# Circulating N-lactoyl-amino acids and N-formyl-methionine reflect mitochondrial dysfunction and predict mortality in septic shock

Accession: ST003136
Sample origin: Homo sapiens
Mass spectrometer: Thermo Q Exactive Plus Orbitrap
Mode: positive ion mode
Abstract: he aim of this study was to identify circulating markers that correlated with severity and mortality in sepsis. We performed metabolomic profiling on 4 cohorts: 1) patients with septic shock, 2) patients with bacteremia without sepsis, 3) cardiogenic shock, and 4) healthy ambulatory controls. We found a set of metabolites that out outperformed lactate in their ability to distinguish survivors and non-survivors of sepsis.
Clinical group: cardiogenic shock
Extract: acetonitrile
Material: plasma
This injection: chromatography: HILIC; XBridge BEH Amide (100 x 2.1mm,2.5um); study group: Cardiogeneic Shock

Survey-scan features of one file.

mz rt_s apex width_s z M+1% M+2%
75.055 320 1.9e5 12 - - -
187.144 320 1.5e5 8 - - -
85.040 320 1.3e5 85 - - -
104.992 320 1.2e5 8 - - -
254.026 320 1.1e5 6 - - -
234.981 320 1.0e5 5 - - -
418.983 320 9.7e4 4 - - -
76.076 320 7.5e4 10 - - -
190.119 320 7.3e4 5 - - -
130.159 320 5.0e4 17 - - -
175.144 320 4.6e4 6 - - -
338.151 320 3.8e4 6 - - -
815.817 321 5.8e5 5 - - -
160.097 321 3.2e5 5 - - -
159.076 321 3.0e5 6 - - -
131.082 321 2.6e5 6 - - -
228.973 321 1.9e5 5 - - -
96.922 321 1.7e5 4 - - -
143.082 323 8.0e5 5 - - -
245.107 323 7.3e5 5 - - -
225.047 323 4.1e5 5 - - -
96.927 323 3.9e5 4 - - -
78.956 323 2.0e5 5 - - -
167.090 323 1.8e5 4 - - -
230.186 323 1.3e5 7 - - -
173.128 323 9.0e4 6 - - -
177.123 323 5.5e4 5 - - -
283.063 324 4.8e5 5 - - -
162.899 324 1.9e5 7 - - -
199.084 324 1.6e5 7 - - -
204.042 325 7.1e5 5 - - -
120.966 325 2.6e5 9 - - -
316.785 325 2.3e5 6 - - -
179.982 325 2.1e5 5 - - -
191.982 325 1.7e5 7 - - -
138.931 325 1.6e5 13 - - -
375.098 325 1.5e5 6 - - -
370.754 325 1.3e5 5 - - -
198.053 325 1.3e5 5 - - -
414.762 325 1.2e5 7 - - -
256.982 326 5.6e5 8 - - -
166.951 326 5.1e5 13 - - -
267.111 326 4.9e5 7 - - -
136.956 326 2.3e5 12 - - -
356.855 326 2.0e5 13 - - -
158.040 326 1.6e5 14 - - -
169.961 326 1.6e5 16 - - -
168.949 326 1.2e5 5 - - -
276.908 326 1.1e5 5 - - -
182.058 326 1.1e5 5 - - -
552.808 326 1.0e5 5 - - -
112.896 328 8.0e5 17 - - -
610.851 328 4.0e5 8 - - -
804.672 328 4.0e5 6 1 39 69
717.745 328 3.9e5 6 - - -
638.737 328 3.5e5 6 - - -
474.783 328 3.4e5 19 - - -
883.679 328 3.2e5 9 1 70 -
687.724 328 3.2e5 15 1 63 -
114.893 328 3.1e5 14 - - -
514.832 328 2.7e5 13 - - -
179.877 328 2.6e5 20 - - -
786.700 328 2.6e5 5 - - -
735.716 328 2.5e5 13 - - -
637.740 328 2.4e5 5 - - -
784.704 328 2.4e5 10 - - -
835.689 328 2.3e5 10 - - -
902.648 328 2.0e5 15 - - -
756.680 328 1.7e5 5 - - -
263.002 328 1.7e5 10 - - -
707.692 328 1.7e5 5 - - -
454.832 328 1.6e5 7 - - -
534.805 328 1.6e5 17 - - -
94.926 328 1.6e5 17 - - -
234.958 328 1.5e5 9 - - -
584.814 329 7.9e5 14 1 10 -
960.691 329 7.9e5 10 1 39 78
414.897 329 7.4e5 10 - - -
220.901 329 6.7e5 15 - - -
176.883 329 5.1e5 20 - - -
920.755 329 4.8e5 9 1 22 105
178.880 329 4.6e5 20 - - -
728.801 329 4.4e5 9 - - -
716.747 329 4.3e5 9 - - -
512.874 329 4.0e5 12 - - -
736.714 329 3.6e5 6 1 72 -
618.771 329 3.6e5 6 - - -
814.724 329 3.3e5 5 1 70 -
715.748 329 3.2e5 6 - - -
826.775 329 2.8e5 9 - - -
686.727 329 2.7e5 6 - - -
866.710 329 2.6e5 9 - - -
785.703 329 2.5e5 7 - - -
624.749 329 2.5e5 16 - - -
416.855 329 2.3e5 13 - - -
904.644 329 2.2e5 7 - - -
617.771 329 2.2e5 13 - - -
572.780 329 2.0e5 14 - - -
588.750 329 2.0e5 13 - - -
933.664 329 1.9e5 9 - - -
